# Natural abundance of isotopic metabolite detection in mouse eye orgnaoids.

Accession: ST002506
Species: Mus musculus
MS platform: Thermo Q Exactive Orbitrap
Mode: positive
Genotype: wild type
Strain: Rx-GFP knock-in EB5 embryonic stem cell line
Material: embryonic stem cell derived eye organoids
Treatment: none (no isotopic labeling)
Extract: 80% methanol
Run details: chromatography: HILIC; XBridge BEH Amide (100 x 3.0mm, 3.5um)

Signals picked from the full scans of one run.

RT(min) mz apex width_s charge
3.03 115.063 1.0e5 56 -
3.05 377.235 7.3e5 8 1
3.05 434.312 4.5e5 10 1
3.05 191.143 3.2e5 8 -
3.05 386.208 2.6e5 7 -
3.05 345.246 2.1e5 8 -
3.05 384.347 2.0e5 8 -
3.05 473.319 1.8e5 12 -
3.05 408.309 1.4e5 7 -
3.08 483.415 5.3e5 8 1
3.08 773.490 5.1e5 7 -
3.08 789.464 5.1e5 7 -
3.08 350.326 4.7e5 10 -
3.08 391.287 3.5e5 8 -
3.08 354.285 3.1e5 8 -
3.08 408.368 3.0e5 8 -
3.08 516.295 2.9e5 7 -
3.08 272.222 2.6e5 10 -
3.08 364.342 2.3e5 8 -
3.08 151.097 1.7e5 23 -
3.08 295.226 1.5e5 8 -
3.11 412.414 7.0e5 12 1
3.11 496.420 6.8e5 7 -
3.11 459.386 6.7e5 13 1
3.11 452.394 6.4e5 8 -
3.11 336.326 6.1e5 8 -
3.11 336.311 5.4e5 8 -
3.11 380.337 5.3e5 7 -
3.11 219.180 5.1e5 95 -
3.11 561.376 5.0e5 8 -
3.11 394.352 4.9e5 8 -
3.11 255.195 4.6e5 10 -
3.11 401.341 4.6e5 13 1
3.11 423.199 4.1e5 7 -
3.11 569.362 4.1e5 15 1
3.11 553.389 4.1e5 15 -
3.11 320.256 4.1e5 7 -
3.11 357.310 3.9e5 8 -
3.11 449.329 3.8e5 10 -
3.11 439.172 3.8e5 8 -
3.11 503.335 3.7e5 7 -
3.11 253.180 3.7e5 13 -
3.11 429.318 3.6e5 7 -
3.11 517.350 3.5e5 5 -
3.11 510.436 3.3e5 7 -
3.11 276.141 3.2e5 7 -
3.11 517.391 2.9e5 15 -
3.11 466.409 2.9e5 7 -
3.11 487.360 2.7e5 7 -
3.11 554.461 2.7e5 7 -
3.11 443.334 2.7e5 8 -
3.11 294.152 2.6e5 7 -
3.11 170.117 2.3e5 95 -
3.11 432.182 2.2e5 15 -
3.11 344.242 2.2e5 8 -
3.11 626.213 2.1e5 18 -
3.11 309.206 2.0e5 11 -
3.11 459.308 1.9e5 7 -
3.11 686.179 1.9e5 13 -
3.11 620.454 1.8e5 7 -
3.11 370.331 1.8e5 10 -
3.11 625.408 1.7e5 12 -
3.11 131.081 1.6e5 43 -
3.11 793.575 1.6e5 25 -
3.11 797.158 1.6e5 8 -
3.11 330.263 1.5e5 7 -
3.11 378.212 1.2e5 7 -
3.11 346.222 9.9e4 10 -
3.14 526.430 6.7e5 8 -
3.14 328.284 5.4e5 8 -
3.14 351.243 5.2e5 7 3
3.14 489.319 4.8e5 10 -
3.14 540.446 4.7e5 7 -
3.14 547.360 4.5e5 7 -
3.14 300.198 4.0e5 7 -
3.14 584.472 3.6e5 8 -
3.14 518.311 3.4e5 7 -
3.14 302.196 3.1e5 13 -
3.14 172.133 3.0e5 21 -
3.14 308.279 2.8e5 7 -
3.14 251.164 2.6e5 11 -
3.14 853.246 2.4e5 28 -
3.14 360.237 2.0e5 11 -
3.14 365.320 1.8e5 7 -
3.14 383.331 1.8e5 7 -
3.14 121.101 1.6e5 30 -
3.14 274.201 1.5e5 12 -
3.14 255.159 1.4e5 20 -
3.14 236.160 1.2e5 40 -
3.14 237.185 1.2e5 17 -
3.14 297.206 1.2e5 8 -
3.16 473.264 7.4e5 7 1
3.16 372.292 5.9e5 7 -
3.16 372.347 5.5e5 8 -
3.16 258.170 5.4e5 10 -
3.16 135.080 5.3e5 8 -
3.16 570.456 5.1e5 7 -
3.16 533.345 4.9e5 7 -
3.16 230.175 4.6e5 8 -
3.16 222.153 4.4e5 77 -
3.16 278.216 4.1e5 87 -
3.16 614.482 3.8e5 8 -
3.16 591.385 3.7e5 7 -
3.16 300.289 3.4e5 8 -
3.16 213.148 3.2e5 15 -
3.16 238.176 3.2e5 94 -
3.16 517.370 3.1e5 7 -
3.16 207.101 2.8e5 7 -
3.16 628.497 2.6e5 7 -
3.16 187.126 2.5e5 11 -
3.16 270.243 2.5e5 10 -
3.16 61.040 2.4e5 92 -
3.16 286.201 2.1e5 11 -
3.16 123.117 1.9e5 25 -
3.16 155.106 1.8e5 30 -
3.16 139.112 1.8e5 28 -
3.16 304.211 1.8e5 11 -
3.16 271.190 1.7e5 15 -
3.16 228.180 1.7e5 55 -
3.16 228.159 1.6e5 8 -
3.16 208.115 1.6e5 30 -
3.16 312.253 1.6e5 11 -
3.16 174.938 1.6e5 16 -
3.16 214.164 1.5e5 60 -
3.16 199.990 1.5e5 18 -
3.16 431.206 1.5e5 11 -
3.16 288.181 1.5e5 20 -
3.16 295.189 1.5e5 13 -
3.16 219.143 1.5e5 55 -
3.16 220.133 1.4e5 8 -
3.16 182.129 1.4e5 94 -
3.16 220.165 1.4e5 97 -
3.16 227.127 1.3e5 18 -
3.16 311.221 1.3e5 8 -
3.16 157.097 1.3e5 46 -
3.16 137.096 1.2e5 25 -
3.16 313.237 1.2e5 13 -
3.16 215.168 1.2e5 56 -
3.16 113.060 1.1e5 15 -
3.16 194.158 1.0e5 55 -
3.19 839.335 7.2e5 7 1
3.19 281.102 6.5e5 8 -
3.19 258.243 6.5e5 10 -
3.19 577.370 6.2e5 8 -
3.19 556.440 6.1e5 8 -
3.19 641.363 5.9e5 5 -
3.19 294.227 4.3e5 8 -
3.19 600.467 4.1e5 8 -
3.19 621.395 3.5e5 7 -
3.19 635.411 3.2e5 7 -
3.19 233.117 3.0e5 8 -
3.19 167.118 2.8e5 97 -
3.19 260.049 2.6e5 15 -
3.19 269.174 2.6e5 15 -
3.19 195.138 2.5e5 13 -
3.19 267.159 2.3e5 10 -
3.19 288.217 2.1e5 12 -
3.19 256.154 2.0e5 10 -
3.19 219.022 1.7e5 11 -
3.19 299.184 1.7e5 7 -
3.19 62.060 1.6e5 104 -
3.19 119.049 1.5e5 18 -
3.19 213.123 1.3e5 89 -
3.19 169.115 1.2e5 87 -
3.19 222.181 1.1e5 73 -
3.19 127.086 1.1e5 90 -
3.22 118.065 6.6e5 10 -
3.22 369.169 5.8e5 8 -
3.22 244.154 5.5e5 10 -
3.22 123.080 4.8e5 30 -
3.22 664.456 4.5e5 22 -
3.22 644.493 3.7e5 7 -
3.22 173.128 3.4e5 36 -
3.22 437.372 3.1e5 7 -
3.22 240.159 2.8e5 8 -
3.22 101.050 2.7e5 7 -
3.22 318.190 2.4e5 15 -
3.22 239.128 2.2e5 8 -
3.22 198.052 1.8e5 8 -
3.22 239.164 1.7e5 16 -
3.22 854.244 1.4e5 15 -
3.22 203.148 1.3e5 70 -
3.25 158.964 2.0e5 16 -
3.25 181.122 1.8e5 25 -
3.25 411.216 1.8e5 7 -
3.25 111.080 1.2e5 17 -
3.25 225.112 1.1e5 15 -
3.27 274.165 7.0e5 8 -
3.27 244.227 6.0e5 12 -
3.27 384.772 5.1e5 8 2
3.27 373.100 5.0e5 8 -
3.27 225.221 4.5e5 8 -
3.27 112.896 3.9e5 7 -
3.27 96.922 3.0e5 8 -
3.27 256.850 2.9e5 8 -
3.27 448.232 2.1e5 16 -
3.27 262.165 2.0e5 7 -
3.27 141.091 1.7e5 26 -
3.27 131.091 1.6e5 95 -
3.27 197.153 1.6e5 15 -
